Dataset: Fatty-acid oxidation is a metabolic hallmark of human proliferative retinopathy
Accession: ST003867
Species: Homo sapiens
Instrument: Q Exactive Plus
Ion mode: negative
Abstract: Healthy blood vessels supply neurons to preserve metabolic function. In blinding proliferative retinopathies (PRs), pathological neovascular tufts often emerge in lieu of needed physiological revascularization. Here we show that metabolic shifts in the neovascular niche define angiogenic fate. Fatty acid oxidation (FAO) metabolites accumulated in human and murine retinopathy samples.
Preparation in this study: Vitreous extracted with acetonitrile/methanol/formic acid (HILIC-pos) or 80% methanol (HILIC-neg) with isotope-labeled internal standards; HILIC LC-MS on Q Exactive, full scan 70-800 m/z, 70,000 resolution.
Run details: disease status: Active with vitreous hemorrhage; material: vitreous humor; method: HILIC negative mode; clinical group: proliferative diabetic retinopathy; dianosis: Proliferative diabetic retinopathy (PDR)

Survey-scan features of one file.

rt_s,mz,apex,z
507,132.996,1.9e5,-
507,117.019,4.3e5,-
508,105.019,9.6e5,-
509,116.929,5.4e5,-
509,175.036,1.4e5,-
510,133.014,1.6e5,-
511,172.950,3.2e5,-
511,71.014,2.1e5,-
511,89.024,1.6e6,-
511,165.019,5.8e5,-
511,142.020,3.2e5,-
512,105.019,9.9e5,-
512,145.014,3.4e5,-
512,108.996,8.7e5,-
512,96.970,6.0e5,-
512,212.065,3.0e5,-
512,174.947,2.6e5,-
512,175.051,1.3e5,-
513,78.959,2.7e5,-
514,172.951,3.4e5,-
514,175.035,1.4e5,-
515,108.996,8.9e5,-
515,218.006,1.9e5,-
516,253.021,1.5e6,-
516,105.019,9.4e5,-
516,95.980,5.5e5,-
516,119.017,3.8e5,-
516,174.993,2.0e5,-
516,142.999,1.7e5,-
516,108.996,7.8e5,-
517,121.030,3.4e5,1
518,105.019,8.7e5,-
518,168.963,2.2e5,-
519,172.951,3.0e5,-
520,71.014,1.6e5,-
520,175.050,1.5e5,-
520,116.929,7.5e5,-
520,89.024,1.6e6,-
520,108.996,8.2e5,-
520,155.947,7.8e5,-
521,172.951,3.3e5,-
521,142.999,1.5e5,-
521,175.035,1.4e5,-
521,105.019,9.3e5,-
522,108.996,8.0e5,-
523,136.991,3.2e5,-
523,108.996,7.7e5,-
524,156.991,2.3e5,-
524,115.004,3.9e5,-
524,254.020,1.5e5,-
525,175.036,1.4e5,-
525,142.020,2.7e5,-
525,89.024,1.5e6,-
526,105.019,8.9e5,-
526,172.951,3.2e5,-
526,175.036,1.3e5,-
527,133.014,1.7e5,-
527,108.996,7.9e5,-
527,117.019,3.9e5,-
528,89.024,1.5e6,-
528,95.980,4.8e5,-
528,108.996,7.6e5,-
529,142.999,1.5e5,-
529,108.996,8.0e5,-
530,95.980,5.0e5,-
530,172.968,1.8e5,-
530,119.017,3.6e5,-
531,105.019,8.4e5,-
531,177.040,6.3e5,-
531,89.024,1.5e6,-
531,172.950,3.2e5,-
531,172.947,1.4e5,-
533,175.036,1.5e5,-
533,108.996,7.5e5,-
533,105.019,7.8e5,-
533,95.980,5.6e5,-
533,119.017,3.6e5,-
534,89.024,1.5e6,1
534,172.951,3.4e5,-
535,142.020,2.6e5,-
535,119.017,3.6e5,-
535,114.934,1.4e5,-
536,105.019,8.5e5,-
536,272.883,6.1e5,-
536,117.019,3.5e5,-
536,172.952,3.3e5,-
536,117.929,3.0e5,-
536,196.903,1.5e5,-
536,158.939,1.4e5,-
536,108.996,7.1e5,-
537,192.911,1.8e5,-
537,173.962,1.4e5,-
537,195.906,5.2e5,-
538,105.019,7.5e5,-
538,418.105,3.5e5,1
538,119.017,3.0e5,-
540,142.020,2.3e5,-
541,105.019,8.5e5,1
541,132.996,1.8e5,-
541,172.951,3.4e5,-
541,172.951,3.1e5,-
541,291.021,1.6e5,-
541,119.017,3.3e5,-
541,89.024,1.4e6,-
541,105.019,8.0e5,-
541,108.996,7.7e5,-
541,142.020,2.5e5,-
543,105.019,7.0e5,-
543,157.123,2.0e5,-
543,108.996,7.6e5,-
543,119.017,3.6e5,-
543,73.029,1.4e5,-
543,212.067,2.7e5,-
544,89.024,1.5e6,-
544,142.020,2.2e5,-
544,77.970,1.5e5,-
545,177.040,6.3e5,-
545,105.019,8.1e5,-
545,142.020,2.8e5,-
545,345.014,1.7e5,-
546,89.024,1.4e6,-
546,173.961,1.6e5,-
546,175.036,1.4e5,-
546,172.951,3.9e5,-
547,175.051,1.4e5,-
547,117.019,3.0e5,-
548,108.996,7.0e5,-
548,115.004,3.6e5,-
548,173.009,1.6e6,-
548,212.065,2.7e5,-
549,142.999,1.4e5,-
550,89.024,1.4e6,1
551,172.952,3.5e5,-
551,71.014,1.5e5,-
551,212.065,2.8e5,-
552,95.980,5.3e5,-
552,352.038,1.6e5,-
554,89.024,1.3e6,-
554,172.950,3.8e5,-
554,172.964,3.6e5,-
554,155.947,9.0e5,-
554,172.968,1.8e5,-
554,89.024,1.5e6,-
555,172.952,3.4e5,-
555,119.017,3.7e5,-
556,105.019,7.7e5,-
557,108.996,6.9e5,-
558,172.948,1.5e5,-
559,401.078,1.1e6,-
559,108.996,6.1e5,-
560,402.082,3.3e5,-
561,108.996,6.1e5,-
562,142.020,2.0e5,-
562,89.024,1.3e6,-
562,172.950,3.6e5,-
562,89.024,1.5e6,-
562,176.043,8.5e5,-
562,108.996,6.1e5,-
563,157.123,1.9e5,-
564,142.020,1.9e5,-
566,105.019,6.7e5,-
566,172.951,3.4e5,-
567,105.019,7.8e5,-
567,142.020,2.2e5,-
567,172.951,4.4e5,-
567,117.019,3.0e5,-
567,312.987,1.8e5,-
567,410.084,1.4e5,-
567,89.024,1.4e6,-
568,371.869,2.2e5,-
568,286.912,1.5e5,-
569,175.025,2.9e5,-
569,142.020,2.6e5,-
569,293.945,2.4e5,-
569,294.943,2.0e5,-
569,234.976,1.7e5,-
569,352.858,1.6e5,-
569,173.961,1.7e5,-
569,210.932,1.5e5,-
569,212.065,2.6e5,-
570,108.996,6.1e5,-
570,156.991,1.8e5,-
570,172.952,3.7e5,-
570,205.035,7.8e5,1
570,430.836,1.4e5,-
570,241.051,1.4e5,-
570,131.035,1.7e5,-
571,156.999,1.4e5,-
571,129.019,7.0e5,-
572,87.009,1.1e6,-
572,172.966,4.2e5,-
572,133.014,1.4e5,-
572,172.950,4.0e5,-
572,212.064,3.5e5,-
572,116.072,1.6e5,-
573,77.970,1.4e5,-
573,85.029,9.6e5,-
573,191.007,6.3e5,-
573,131.035,1.8e5,-
575,294.994,2.0e5,-
